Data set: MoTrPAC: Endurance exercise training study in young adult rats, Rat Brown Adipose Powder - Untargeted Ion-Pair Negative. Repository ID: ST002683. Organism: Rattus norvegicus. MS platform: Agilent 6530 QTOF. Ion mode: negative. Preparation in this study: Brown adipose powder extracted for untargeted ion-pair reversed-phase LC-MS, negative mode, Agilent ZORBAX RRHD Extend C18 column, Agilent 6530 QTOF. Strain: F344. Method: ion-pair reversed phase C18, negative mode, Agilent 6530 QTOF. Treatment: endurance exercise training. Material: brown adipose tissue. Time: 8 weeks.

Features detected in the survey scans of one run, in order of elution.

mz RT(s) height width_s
178.885 405 4.7e3 11
642.914 405 4.7e3 4
1083.986 405 4.7e3 5
822.971 405 4.6e3 7
468.902 405 4.3e3 6
1188.984 405 4.0e3 6
1034.942 405 3.9e3 7
467.901 405 3.9e3 6
1001.003 405 3.6e3 6
1130.958 405 3.5e3 7
472.903 405 3.4e3 6
458.961 405 3.1e3 7
764.949 405 2.9e3 7
1002.995 405 2.8e3 9
840.945 405 2.7e3 8
640.912 405 2.6e3 5
272.948 405 2.5e3 7
363.034 405 2.5e3 8
517.039 405 2.4e3 5
466.906 405 2.3e3 7
1105.978 405 2.3e3 6
668.928 405 2.2e3 4
570.282 405 2.2e3 7
398.940 406 1.2e4 8
828.988 406 8.4e3 7
1112.986 406 7.6e3 7
470.901 406 5.6e3 7
936.963 406 4.7e3 7
574.963 406 4.7e3 9
380.975 406 3.9e3 6
666.058 406 3.3e3 6
469.901 406 3.3e3 7
925.007 407 6.8e3 8
1022.983 407 4.2e3 10
940.974 407 3.3e3 8
732.012 407 2.9e3 9
1118.997 407 2.6e3 8
502.988 408 6.8e3 5
752.993 408 4.3e3 6
850.971 408 2.7e3 10
491.032 409 1.1e4 4
435.021 409 8.8e3 5
373.024 409 7.9e3 5
445.051 409 5.4e3 5
395.005 409 4.8e3 5
506.998 409 4.7e3 4
482.102 409 3.5e3 6
352.956 409 3.4e3 5
437.019 409 3.4e3 4
524.970 409 3.1e3 7
679.010 409 2.6e3 4
263.007 410 1.0e4 4
367.055 410 1.0e4 4
423.065 410 1.0e4 4
349.082 410 8.7e3 4
305.056 410 7.1e3 4
261.029 410 6.2e3 5
379.039 410 5.2e3 5
457.003 410 4.6e3 5
265.004 410 4.3e3 4
59.015 410 4.3e3 5
611.045 410 3.3e3 9
1024.041 410 2.7e3 5
490.090 411 2.7e3 5
860.066 411 2.7e3 3
288.066 412 5.9e3 10
639.042 414 2.8e3 8
943.078 414 2.6e3 8
617.062 414 2.6e3 6
409.996 415 9.6e3 6
485.970 415 7.6e3 6
1001.995 415 6.9e3 5
1039.033 415 6.1e3 6
982.016 415 4.7e3 9
999.985 415 4.7e3 5
987.039 415 2.5e3 7
461.958 416 4.2e3 3
426.967 416 3.6e3 9
167.021 417 4.8e3 8
462.033 418 7.6e3 4
343.022 418 4.3e3 5
472.062 418 3.4e3 5
486.221 418 2.9e3 7
386.092 418 2.4e3 4
465.982 418 2.3e3 11
78.960 419 9.2e3 14
270.932 419 6.9e3 5
259.022 419 6.5e3 14
388.010 419 4.9e3 3
310.102 419 4.9e3 5
110.986 419 4.6e3 7
255.984 419 3.9e3 12
460.134 419 3.8e3 5
304.982 419 3.8e3 6
210.913 419 3.0e3 4
382.051 419 2.8e3 8
560.011 419 2.6e3 6
178.885 419 2.2e3 6
350.978 420 6.2e3 14
446.098 420 4.3e3 6
290.960 421 5.1e3 11
365.002 421 3.5e3 11
454.962 421 2.6e3 10
274.992 422 4.1e3 12
372.961 422 4.1e3 14
350.108 422 3.8e3 8
268.976 422 3.6e3 12
296.974 422 3.3e3 8
416.983 422 3.1e3 8
362.989 422 2.8e3 10
217.083 422 2.7e3 6
460.976 422 2.5e3 8
96.970 423 8.5e3 15
346.297 423 3.2e3 52
198.919 423 3.2e3 11
401.024 423 3.1e3 6
335.012 423 2.8e3 10
328.936 423 2.7e3 13
236.947 423 2.7e3 15
472.937 423 2.5e3 6
229.012 424 7.0e3 11
374.993 424 5.4e3 13
432.980 424 4.2e3 13
253.010 424 4.0e3 12
311.015 424 2.9e3 8
117.929 424 2.5e3 11
99.926 424 2.4e3 13
484.968 424 2.2e3 9
236.971 425 5.7e3 15
398.982 425 5.6e3 11
143.992 425 3.3e3 8
438.990 425 3.1e3 9
516.955 425 2.9e3 10
390.933 425 2.7e3 10
301.973 425 2.5e3 7
348.984 425 2.4e3 5
381.009 426 1.1e4 12
358.947 426 5.4e3 12
480.985 426 4.8e3 13
356.995 426 4.0e3 12
282.958 426 4.0e3 9
514.982 426 3.3e3 10
219.978 426 3.2e3 11
392.965 426 3.1e3 14
580.988 426 2.9e3 9
520.994 426 2.6e3 8
318.973 426 2.4e3 10
598.957 426 2.4e3 8
200.955 426 2.3e3 11
587.002 426 2.3e3 7
364.959 426 2.2e3 9
340.997 427 7.4e3 12
132.924 427 6.1e3 14
243.027 427 6.0e3 7
276.942 427 5.9e3 12
505.001 427 5.7e3 8
305.023 427 5.3e3 10
498.984 427 5.1e3 10
463.011 427 5.0e3 10
100.934 427 4.8e3 12
440.962 427 4.7e3 10
387.026 427 4.4e3 11
115.921 427 3.8e3 10
347.012 427 3.8e3 6
434.951 427 3.8e3 5
456.995 427 3.2e3 8
325.030 427 3.1e3 5
400.975 427 2.9e3 10
556.972 427 2.8e3 7
714.164 427 2.7e3 7
522.961 427 2.6e3 8
223.020 427 2.5e3 9
176.988 427 2.3e3 12
368.153 427 2.3e3 11
316.979 428 5.0e3 14
401.041 428 4.4e3 4
474.967 428 3.6e3 12
686.157 428 2.6e3 5
310.203 428 2.4e3 54
644.037 429 1.1e4 4
747.079 429 9.1e3 4
1086.136 429 7.2e3 11
856.096 429 5.4e3 4
906.136 429 4.2e3 5
963.093 430 3.7e3 3
835.118 431 7.5e3 10
892.119 431 7.3e3 8
774.096 431 5.3e3 10
468.130 431 3.0e3 8
408.013 432 3.9e3 8
60.216 432 3.0e3 4
99.311 432 2.3e3 4
356.060 433 3.9e3 8
99.118 433 3.8e3 4
60.268 433 3.0e3 4
69.229 433 2.5e3 4
1012.631 435 8.6e3 9
576.030 435 7.5e3 11
559.028 435 3.6e3 7
969.185 435 3.0e3 10
963.155 435 2.9e3 10
681.075 435 2.7e3 9
718.020 435 2.2e3 10
720.053 436 1.0e4 5
782.060 436 9.8e3 6
698.078 436 8.8e3 11
1015.639 436 8.3e3 5
922.131 436 7.6e3 11
638.025 436 6.4e3 11
673.094 436 5.5e3 9
954.614 436 5.3e3 4
196.028 436 3.3e3 4
578.027 436 3.1e3 12
1023.619 436 2.9e3 9
820.090 436 2.8e3 12
951.606 436 2.8e3 8
766.086 436 2.7e3 5
418.970 436 2.7e3 6
655.995 436 2.5e3 10
842.071 436 2.2e3 4
836.120 436 2.2e3 9
603.049 437 4.0e3 12
1064.628 437 3.9e3 5
722.058 437 3.9e3 5
726.041 437 3.8e3 6
802.025 437 3.5e3 7
856.097 437 2.9e3 6
1087.135 437 2.5e3 8
804.044 437 2.4e3 6
1108.118 438 3.3e3 8
829.084 438 2.4e3 5
301.981 439 2.9e3 14
1127.092 439 2.2e3 7
237.951 440 2.6e3 15
407.023 441 1.1e4 6
404.047 441 9.1e3 8
645.096 441 8.1e3 6
385.039 441 4.9e3 6
222.952 441 3.9e3 5
667.079 441 3.5e3 5
383.984 441 3.4e3 9
425.973 441 2.8e3 11
1023.102 441 2.7e3 9
442.003 441 2.2e3 9
426.030 442 7.2e3 9
420.019 442 4.3e3 8
421.970 442 4.2e3 9
502.015 442 3.0e3 9
219.978 443 6.8e3 12
143.992 443 6.3e3 12
344.026 443 3.9e3 9
343.998 443 3.2e3 11
508.030 443 2.8e3 9
343.969 443 2.7e3 12
429.008 443 2.4e3 9
582.073 443 2.4e3 7
319.955 443 2.3e3 9
305.024 444 5.7e3 13
469.030 444 3.3e3 7
580.987 444 3.2e3 12
598.959 444 2.9e3 8
119.947 444 2.8e3 11
356.995 444 2.7e3 8
465.987 444 2.2e3 12
236.972 445 6.5e3 35
480.986 445 6.4e3 8
387.026 445 6.3e3 9
358.947 445 5.2e3 11
440.964 445 4.0e3 14
392.966 445 3.5e3 16
587.004 445 2.9e3 13
176.989 445 2.9e3 9
347.014 445 2.6e3 8
476.962 445 2.5e3 6
540.969 445 2.5e3 9
505.001 446 9.6e3 9
282.958 446 4.4e3 7
416.982 446 3.6e3 12
522.961 446 3.3e3 13
556.972 446 3.0e3 9
334.977 446 3.0e3 7
218.007 446 2.8e3 8
117.929 446 2.8e3 8
350.978 446 2.4e3 16
562.982 446 2.4e3 10
215.922 446 2.2e3 11
258.992 446 2.2e3 9
340.996 447 9.1e3 10
463.012 447 6.8e3 12
700.118 447 6.4e3 6
171.988 447 4.3e3 7
456.996 447 3.9e3 13
400.981 447 3.9e3 10
474.968 447 3.9e3 8
173.013 447 3.8e3 10
516.956 447 3.6e3 11
169.012 447 3.5e3 9
409.000 447 3.3e3 6
328.059 447 3.0e3 19
318.977 447 2.7e3 15
244.998 447 2.6e3 13
450.994 447 2.4e3 4
364.963 447 2.2e3 9
511.014 448 2.4e3 12
532.991 448 2.2e3 24
466.990 449 2.9e3 9
425.000 450 4.8e3 7
189.008 450 4.6e3 9
113.023 450 4.3e3 8
439.982 450 3.3e3 7
185.006 450 3.3e3 7
342.996 450 3.0e3 7
442.981 450 2.6e3 9
115.997 450 2.6e3 6
349.011 450 2.5e3 9
601.108 451 2.9e3 6
914.102 451 2.8e3 8
85.028 451 2.7e3 5
75.009 451 2.6e3 5
271.012 451 2.4e3 6
1024.007 451 2.3e3 5
206.981 451 2.3e3 4
157.012 451 2.2e3 4
103.004 452 1.1e4 5
607.002 452 5.3e3 4
474.977 452 4.4e3 7
160.962 452 3.8e3 6
578.987 452 3.6e3 7
892.122 452 3.3e3 7
711.031 452 3.1e3 6
421.012 452 2.7e3 10
172.963 452 2.7e3 5
87.009 453 8.3e3 9
580.129 453 7.6e3 6
339.010 453 6.8e3 7
187.981 453 5.6e3 8
328.938 453 5.1e3 8
502.992 453 4.0e3 6
476.106 453 3.9e3 4
465.003 453 3.9e3 7
550.113 453 3.6e3 5
733.009 453 3.6e3 4
211.003 453 3.2e3 6
430.995 453 3.1e3 8
326.996 453 3.0e3 9
602.109 453 2.9e3 6
452.983 453 2.9e3 7
591.002 453 2.5e3 5
625.162 453 2.5e3 5
320.092 454 1.2e4 6
393.017 454 5.6e3 12
413.084 454 5.1e3 6
236.948 454 4.9e3 9
342.074 454 4.2e3 6
432.113 454 3.9e3 7
348.970 454 3.7e3 11
450.034 454 3.6e3 6
572.092 454 2.4e3 5
435.084 454 2.4e3 9
313.990 455 9.5e3 10
415.001 455 7.7e3 8
496.996 455 5.1e3 9
490.987 455 4.9e3 14
408.986 455 4.4e3 14
332.999 455 4.0e3 7
254.966 455 3.3e3 10
242.966 455 2.2e3 9
276.942 456 5.0e3 37
466.183 456 2.2e3 13
572.989 457 4.4e3 10
489.043 457 3.0e3 8
99.927 457 2.8e3 14
340.119 457 2.2e3 4
221.030 458 2.8e3 4
199.023 458 2.7e3 4
520.995 458 2.4e3 4
374.993 459 6.8e3 14
469.029 459 3.1e3 11
299.160 459 2.6e3 15
499.982 459 2.3e3 15
398.982 460 7.7e3 16
143.992 460 7.1e3 16
296.185 460 6.4e3 14
382.013 460 2.8e3 14
261.030 460 2.3e3 18
562.985 460 2.3e3 10
524.972 460 2.2e3 6
522.968 461 3.8e3 12
131.945 461 3.2e3 14
223.021 461 3.1e3 14
119.948 461 2.8e3 13
598.959 461 2.8e3 15
334.978 461 2.7e3 17
343.033 461 2.5e3 9
59.015 462 1.1e4 37
305.025 462 1.1e4 11
505.001 462 9.2e3 13
387.026 462 8.6e3 12
463.012 462 8.2e3 15
306.052 462 7.2e3 4
